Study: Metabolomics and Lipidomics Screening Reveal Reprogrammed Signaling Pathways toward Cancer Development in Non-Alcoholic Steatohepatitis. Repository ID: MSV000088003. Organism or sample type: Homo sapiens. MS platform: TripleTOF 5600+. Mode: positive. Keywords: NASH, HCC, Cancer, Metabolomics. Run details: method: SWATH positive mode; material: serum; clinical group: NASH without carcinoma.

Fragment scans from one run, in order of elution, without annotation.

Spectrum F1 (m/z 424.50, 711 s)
112.896:46 185.116:88 296.111:49 317.226:54 335.236:75 371.255:62 391.176:46 409.195:999 410.199:209 411.195:107

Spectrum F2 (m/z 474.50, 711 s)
335.238:171 341.013:363 353.243:138 428.279:137 429.092:224 445.121:273 446.289:999 447.291:291 462.272:476 464.293:330

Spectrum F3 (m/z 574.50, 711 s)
500.212:247 553.212:345 554.254:999 555.253:489 556.237:237 560.274:216 560.390:239 561.227:230 569.296:274 572.165:285

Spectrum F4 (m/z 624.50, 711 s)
221.084:162 355.066:999 356.069:243 357.068:169 604.413:199 610.184:978 611.185:463 612.181:454 613.179:222 614.170:199

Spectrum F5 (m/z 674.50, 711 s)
341.016:720 366.137:445 429.091:753 430.096:424 592.209:792 657.231:999 657.361:814 664.398:381 669.356:457 669.393:914

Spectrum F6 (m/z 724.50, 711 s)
184.077:217 592.212:193 701.375:329 703.404:198 710.386:212 711.353:757 712.380:187 713.409:999 714.410:318 717.332:212

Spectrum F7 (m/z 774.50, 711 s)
755.384:999 756.386:621 757.435:691 758.230:345 759.219:656 759.442:617 761.486:329 762.439:346 766.444:327 771.440:255

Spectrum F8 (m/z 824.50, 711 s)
801.411:445 802.423:589 807.334:713 807.495:444 809.457:999 809.970:978 810.458:711 812.950:364 816.493:527 821.435:491

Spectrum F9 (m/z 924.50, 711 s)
217.116:999 705.347:448 806.410:572 903.678:493 903.943:559 911.907:445 914.965:711 915.216:811 915.457:695 915.954:496

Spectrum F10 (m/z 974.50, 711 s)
953.424:682 954.186:788 955.269:825 956.196:723 960.165:999 965.787:618 965.989:796 968.413:688 970.189:688 971.536:620

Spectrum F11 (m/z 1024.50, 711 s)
1009.429:427 1009.540:470 1011.804:427 1015.496:999 1017.213:850 1019.087:405 1019.941:473 1020.545:501 1021.543:619 1021.949:426

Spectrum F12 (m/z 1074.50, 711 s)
1056.071:837 1056.308:817 1056.576:999 1056.839:679 1066.079:498 1066.324:507 1066.575:752 1066.834:616 1067.076:400 1067.334:584

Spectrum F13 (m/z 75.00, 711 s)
53.003:178 55.056:48 59.050:999 60.054:99 60.081:34 61.036:127 69.044:144 70.066:108 72.080:37 73.065:46

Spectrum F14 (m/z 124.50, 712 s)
57.068:137 58.065:449 59.051:397 59.072:233 65.039:196 72.081:272 81.068:161 118.085:999 121.028:219 122.097:135

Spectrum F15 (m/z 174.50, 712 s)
112.893:337 114.960:898 130.070:254 135.097:248 142.993:999 149.023:593 157.090:278 162.113:253 163.038:315 171.027:269

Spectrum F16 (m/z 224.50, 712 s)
73.064:213 89.056:234 93.069:453 129.071:221 149.023:999 155.074:240 163.112:275 165.054:249 205.160:864 219.174:270

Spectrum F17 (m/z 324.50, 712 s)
157.100:589 250.999:620 255.108:775 293.211:674 299.206:737 301.144:788 313.217:669 315.132:830 317.209:838 318.207:999

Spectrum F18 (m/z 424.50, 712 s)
112.894:73 147.071:75 221.081:78 281.057:67 391.180:51 403.217:80 409.196:999 410.202:278 410.273:52 411.201:167

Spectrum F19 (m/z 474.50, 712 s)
335.240:164 341.018:247 428.282:254 429.093:220 445.119:191 446.290:999 447.294:330 462.277:367 463.273:213 464.302:242

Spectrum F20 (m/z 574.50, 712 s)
553.253:235 554.252:999 555.256:424 556.292:383 557.245:213 559.362:360 561.277:257 562.334:277 567.299:236 569.311:248

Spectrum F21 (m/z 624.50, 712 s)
221.083:167 355.066:440 356.066:176 357.068:163 610.182:999 611.180:340 611.333:134 612.174:323 613.179:174 613.317:161

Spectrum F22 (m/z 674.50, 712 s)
336.689:501 341.012:575 429.090:974 592.217:450 651.259:999 667.349:707 668.378:478 669.353:478 670.364:556 672.390:631

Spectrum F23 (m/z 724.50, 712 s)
593.223:379 702.387:535 703.407:372 708.167:373 708.437:618 711.374:581 713.421:999 715.350:645 718.419:417 721.216:396

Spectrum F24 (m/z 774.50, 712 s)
281.051:284 752.466:341 755.397:999 757.376:379 757.456:639 758.219:450 758.404:345 761.424:276 769.373:414 772.390:346

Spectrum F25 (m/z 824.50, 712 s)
343.211:490 801.464:601 802.413:356 802.488:394 809.459:999 809.955:884 810.462:735 816.438:375 820.463:436 820.958:322

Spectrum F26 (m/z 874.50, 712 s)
217.116:999 547.272:223 618.326:227 705.358:275 806.391:539 852.975:232 853.458:359 866.414:251 871.932:287 872.441:293

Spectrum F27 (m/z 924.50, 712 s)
217.118:947 806.413:816 900.952:799 903.919:712 904.188:716 905.467:869 911.899:802 915.213:999 915.453:827 920.455:920

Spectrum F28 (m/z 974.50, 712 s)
600.461:787 874.494:706 898.216:716 902.213:638 950.581:737 961.517:745 963.206:663 964.157:701 968.185:999 970.073:661

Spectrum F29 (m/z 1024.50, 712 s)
1004.615:658 1006.970:659 1011.888:999 1013.503:595 1014.788:596 1018.956:833 1019.514:601 1021.362:664 1022.525:764 1022.814:797

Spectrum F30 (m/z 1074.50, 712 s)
343.205:375 1055.821:668 1056.063:521 1056.329:885 1056.575:999 1056.818:510 1057.068:408 1066.326:342 1066.567:683 1066.820:523

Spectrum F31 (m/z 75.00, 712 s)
50.013:46 51.023:29 52.019:82 53.002:254 56.967:56 59.049:999 60.054:50 60.079:50 61.031:50 69.045:81

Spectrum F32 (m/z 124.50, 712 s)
58.064:710 59.049:426 59.073:207 61.027:130 65.038:256 70.064:117 72.080:155 93.028:129 107.080:139 118.084:999

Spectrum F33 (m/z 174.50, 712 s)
84.960:341 105.070:517 114.960:999 120.084:418 135.046:442 142.995:899 149.025:768 152.140:385 163.038:700 164.147:360

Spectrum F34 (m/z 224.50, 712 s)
93.070:274 141.002:218 145.101:221 149.025:999 159.067:373 177.056:535 205.159:861 206.164:322 218.112:287 220.185:245

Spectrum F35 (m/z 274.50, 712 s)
57.071:28 104.106:28 121.027:40 149.024:999 150.028:130 201.048:33 205.084:47 263.113:26 270.279:45 271.061:159

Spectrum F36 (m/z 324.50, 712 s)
112.893:999 133.098:423 251.009:461 293.212:813 295.227:417 311.212:539 313.178:901 315.142:823 317.112:653 317.209:587

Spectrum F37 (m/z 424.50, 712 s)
112.896:58 335.234:59 341.019:49 353.248:78 391.184:71 409.199:999 410.201:252 410.266:54 411.194:127 413.242:48

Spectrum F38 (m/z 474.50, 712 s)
341.015:304 353.246:153 428.277:183 429.092:134 445.122:212 446.124:188 446.289:999 447.291:281 462.273:279 464.294:204

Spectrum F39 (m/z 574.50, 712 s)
221.081:484 551.231:735 552.262:400 554.262:999 555.267:676 556.231:383 560.269:802 561.258:448 567.285:467 569.293:327

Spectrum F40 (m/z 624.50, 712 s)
221.089:253 355.071:633 356.071:224 357.071:195 607.341:200 610.188:999 611.186:650 612.192:370 613.179:229 614.194:166

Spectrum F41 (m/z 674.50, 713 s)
355.069:441 429.086:545 430.087:575 653.447:518 656.305:334 659.369:355 663.370:375 667.339:566 669.373:999 671.387:525

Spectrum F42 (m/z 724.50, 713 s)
642.466:324 703.579:443 706.460:470 711.350:999 712.340:639 713.415:893 714.374:320 714.411:771 717.450:430 718.423:362

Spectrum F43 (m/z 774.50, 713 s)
752.414:329 755.366:999 756.398:391 757.427:672 758.209:326 758.424:311 759.224:262 760.226:477 760.902:247 762.036:261

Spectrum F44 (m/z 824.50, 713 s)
343.213:391 801.458:331 808.488:332 809.451:999 809.944:549 810.456:399 813.398:316 814.408:332 817.437:301 822.498:600

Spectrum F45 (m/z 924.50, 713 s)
217.117:999 903.694:968 903.941:564 914.715:626 914.960:860 915.218:902 915.467:625 915.722:509 920.479:567 922.454:509

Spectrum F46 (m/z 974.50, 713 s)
688.410:321 957.526:999 958.161:427 962.157:454 962.488:524 963.988:428 965.956:381 967.558:549 972.025:287 972.614:478

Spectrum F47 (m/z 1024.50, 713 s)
1000.975:495 1007.587:419 1007.984:418 1011.523:720 1013.017:555 1017.403:499 1018.491:999 1021.487:889 1022.408:445 1022.495:556

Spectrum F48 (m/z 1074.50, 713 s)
1056.062:718 1056.316:999 1056.562:920 1056.824:686 1062.051:534 1066.071:582 1066.335:812 1066.582:767 1066.826:614 1067.570:517

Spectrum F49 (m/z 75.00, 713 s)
50.015:48 51.021:36 53.001:81 53.037:50 56.051:105 59.049:999 60.049:126 61.032:155 69.045:93 72.080:102

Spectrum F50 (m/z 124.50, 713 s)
58.063:662 59.048:476 59.070:175 65.038:153 70.063:165 117.065:132 118.085:999 119.089:165 121.028:167 122.089:167

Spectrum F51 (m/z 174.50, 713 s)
84.962:390 112.897:318 114.964:729 135.047:454 142.993:999 149.024:830 158.087:308 161.102:496 170.095:427 171.154:390

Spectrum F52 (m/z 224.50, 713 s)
145.030:373 149.023:999 159.065:382 165.055:478 177.056:559 205.159:987 207.175:338 217.106:447 219.176:428 220.181:674

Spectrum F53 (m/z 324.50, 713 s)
112.894:999 114.891:428 151.100:348 157.099:377 249.189:431 293.207:790 297.122:459 301.096:414 311.221:454 317.210:583

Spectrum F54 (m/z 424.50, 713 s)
112.896:97 171.129:86 175.114:54 335.241:83 353.250:79 407.198:179 409.202:999 410.208:278 411.193:121 415.195:108

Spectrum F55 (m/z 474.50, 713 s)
341.015:241 428.278:210 429.089:246 445.117:346 446.126:154 446.290:999 447.112:157 447.295:292 462.276:500 464.295:352

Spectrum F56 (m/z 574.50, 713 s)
221.079:396 540.203:327 553.320:620 554.253:999 555.250:507 556.259:605 559.263:510 560.381:390 569.295:314 572.271:394

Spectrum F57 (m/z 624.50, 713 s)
355.071:624 356.074:273 357.070:139 601.315:123 610.183:999 611.189:500 612.191:541 613.330:273 619.402:125 621.270:149

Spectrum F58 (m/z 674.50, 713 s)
341.017:417 355.073:464 429.086:882 430.097:401 431.093:400 657.232:409 657.344:492 669.390:999 670.385:412 672.361:499

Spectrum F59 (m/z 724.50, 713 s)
690.371:390 701.376:307 702.369:418 703.576:615 706.384:397 709.372:307 711.366:599 713.409:999 714.420:752 716.349:309

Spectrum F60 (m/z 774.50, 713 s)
470.569:290 751.334:258 755.362:647 756.389:259 757.395:999 758.234:925 759.225:630 762.227:332 762.447:352 765.381:465

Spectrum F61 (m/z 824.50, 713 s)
112.895:363 355.070:405 606.612:351 801.449:558 803.445:354 809.447:793 809.953:999 810.456:559 810.642:538 814.420:407

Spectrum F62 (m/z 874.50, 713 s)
217.120:999 460.250:244 547.287:283 618.326:232 705.357:344 806.414:271 853.473:371 870.220:234 871.954:195 872.447:322

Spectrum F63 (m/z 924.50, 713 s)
217.119:709 898.308:482 902.456:449 904.434:590 906.546:436 914.051:765 914.966:543 915.208:999 915.432:506 916.325:558

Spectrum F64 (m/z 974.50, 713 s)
678.387:428 954.487:597 955.424:452 957.873:452 958.164:738 962.531:456 964.462:999 965.976:454 966.507:713 970.313:512

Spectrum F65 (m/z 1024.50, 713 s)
1003.281:687 1005.161:764 1007.504:995 1008.214:999 1008.480:730 1010.873:621 1012.535:920 1014.072:768 1014.234:768 1014.917:774

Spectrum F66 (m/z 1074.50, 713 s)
1056.082:867 1056.320:967 1056.583:700 1065.295:519 1065.541:587 1066.067:619 1066.321:999 1066.580:550 1066.823:645 1067.332:731

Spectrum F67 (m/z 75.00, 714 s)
53.003:104 53.040:92 58.995:27 59.049:999 60.083:88 61.034:102 65.036:37 69.046:90 71.069:29 72.044:29

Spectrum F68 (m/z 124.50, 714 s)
58.066:529 59.050:349 72.083:140 73.065:160 91.055:212 93.065:131 114.089:192 118.088:999 121.032:322 122.097:134

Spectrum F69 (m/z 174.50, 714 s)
105.068:320 112.895:498 114.962:999 123.082:394 130.068:381 135.043:324 135.106:334 142.993:720 149.027:462 163.041:584

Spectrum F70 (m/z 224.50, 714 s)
149.022:911 159.066:450 163.114:262 165.052:269 177.055:453 205.156:999 214.086:277 215.139:230 219.175:293 220.176:282

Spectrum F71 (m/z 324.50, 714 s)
112.895:999 114.894:737 133.084:692 159.114:542 253.183:636 255.122:660 287.148:557 293.209:931 308.250:549 317.213:612

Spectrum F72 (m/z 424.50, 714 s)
112.896:54 391.191:46 405.206:52 407.187:48 409.200:999 410.206:217 411.197:115 415.256:45 416.262:53 421.186:49

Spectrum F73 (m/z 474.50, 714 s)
335.240:193 341.016:455 353.249:186 428.273:211 429.089:309 445.118:333 446.287:999 447.296:245 462.277:470 464.297:240

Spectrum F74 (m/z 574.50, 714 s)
536.229:290 554.256:999 555.246:554 559.253:294 559.485:247 560.208:249 561.277:297 569.293:298 570.242:272 570.303:326

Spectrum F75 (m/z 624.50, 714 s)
281.047:377 355.069:851 356.073:354 604.330:351 610.188:999 611.178:581 612.179:539 613.189:439 613.332:387 620.378:323

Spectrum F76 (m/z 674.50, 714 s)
341.014:600 355.072:481 429.096:999 540.209:478 651.343:525 657.235:679 659.363:551 669.325:657 669.402:711 670.382:967

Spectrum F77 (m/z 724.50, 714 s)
343.217:445 705.342:690 708.433:560 711.352:999 712.353:713 713.399:998 714.411:463 715.395:641 721.210:721 722.346:513

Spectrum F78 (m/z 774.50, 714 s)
752.495:506 755.388:999 756.832:508 757.408:485 758.214:869 758.455:460 759.220:563 760.605:509 771.409:718 772.442:873

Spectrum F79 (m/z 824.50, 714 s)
801.458:839 802.470:280 803.425:428 808.375:356 809.448:800 809.948:502 810.457:325 811.498:561 815.307:236 822.507:999

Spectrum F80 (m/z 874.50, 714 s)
217.119:999 547.291:281 618.321:260 706.349:249 806.391:236 852.971:213 853.464:382 862.441:198 871.943:208 872.465:215

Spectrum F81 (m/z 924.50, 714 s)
217.118:999 618.317:896 830.269:527 903.941:745 904.953:589 905.482:823 914.720:632 914.967:753 915.216:910 915.451:514

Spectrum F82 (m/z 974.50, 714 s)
955.513:999 956.139:734 961.603:556 962.103:557 963.268:663 963.517:811 965.581:886 966.528:665 967.068:558 971.499:518

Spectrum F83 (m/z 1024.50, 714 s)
822.309:567 1006.154:746 1007.494:917 1008.502:747 1012.700:665 1013.190:832 1013.489:668 1014.501:999 1021.427:505 1022.430:669

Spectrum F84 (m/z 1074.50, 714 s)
1055.825:955 1056.086:955 1056.324:758 1056.566:813 1056.844:638 1057.065:638 1065.566:999 1066.318:567 1066.545:781 1066.822:675

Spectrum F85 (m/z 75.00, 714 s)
51.025:47 53.003:108 53.038:48 55.022:24 55.056:78 59.050:999 60.052:39 61.042:30 69.046:118 70.065:50

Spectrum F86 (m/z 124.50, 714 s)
58.066:999 59.051:566 59.073:271 60.048:153 65.039:353 77.038:285 105.070:174 109.011:148 118.088:952 119.093:246

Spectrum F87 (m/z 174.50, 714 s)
96.951:645 114.961:999 130.066:348 135.043:433 142.994:992 149.024:827 150.027:432 162.121:327 163.045:329 163.121:461

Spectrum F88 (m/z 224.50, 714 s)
149.021:800 150.023:245 159.064:639 165.053:316 173.084:300 177.055:229 205.156:999 217.109:202 219.174:374 220.177:289

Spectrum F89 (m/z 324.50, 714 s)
112.895:574 159.120:437 221.143:366 269.190:642 275.200:595 293.213:999 301.149:486 311.229:415 317.216:380 318.215:420

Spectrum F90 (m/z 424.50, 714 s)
185.118:133 295.110:37 335.241:45 391.196:52 399.259:40 409.201:999 410.201:292 411.199:179 419.214:41 421.185:41

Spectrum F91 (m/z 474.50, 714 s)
341.017:382 342.021:186 429.087:200 445.123:499 446.120:166 446.285:999 447.290:170 462.269:300 463.269:212 464.294:229

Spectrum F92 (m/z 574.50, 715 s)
524.242:546 551.245:862 554.263:999 555.265:376 556.256:565 557.256:488 559.334:413 560.402:435 569.322:455 571.293:380

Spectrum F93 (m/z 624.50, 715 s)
221.083:199 266.999:247 355.067:755 356.073:275 610.185:999 611.185:460 611.251:127 612.178:416 613.191:219 614.194:202

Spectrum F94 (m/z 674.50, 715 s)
112.894:417 341.011:619 355.067:552 429.094:999 592.209:596 653.403:501 662.409:398 667.320:418 669.383:845 671.381:378

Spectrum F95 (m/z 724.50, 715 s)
592.211:416 701.365:541 703.577:378 704.580:359 706.451:489 707.404:616 709.317:470 711.343:999 712.359:419 713.406:620

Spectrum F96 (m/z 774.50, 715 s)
755.347:462 755.391:752 756.381:382 756.855:382 757.424:999 759.205:444 760.231:540 761.443:307 771.384:331 772.387:348

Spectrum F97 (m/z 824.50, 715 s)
706.392:309 801.464:394 802.407:311 802.458:577 804.423:455 809.459:999 809.960:876 810.462:604 820.977:648 824.502:458

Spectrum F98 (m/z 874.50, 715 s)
217.117:999 618.317:377 705.343:343 806.383:314 807.405:286 853.479:330 853.745:284 860.537:210 866.435:204 872.453:265

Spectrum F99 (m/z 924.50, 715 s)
217.115:999 807.364:562 903.932:622 906.275:600 908.458:554 912.195:579 914.717:814 914.966:840 915.466:989 921.396:562

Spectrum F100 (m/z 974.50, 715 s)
692.368:388 954.457:523 956.535:999 958.733:429 961.393:715 963.966:503 965.454:430 965.534:526 966.622:574 970.863:671
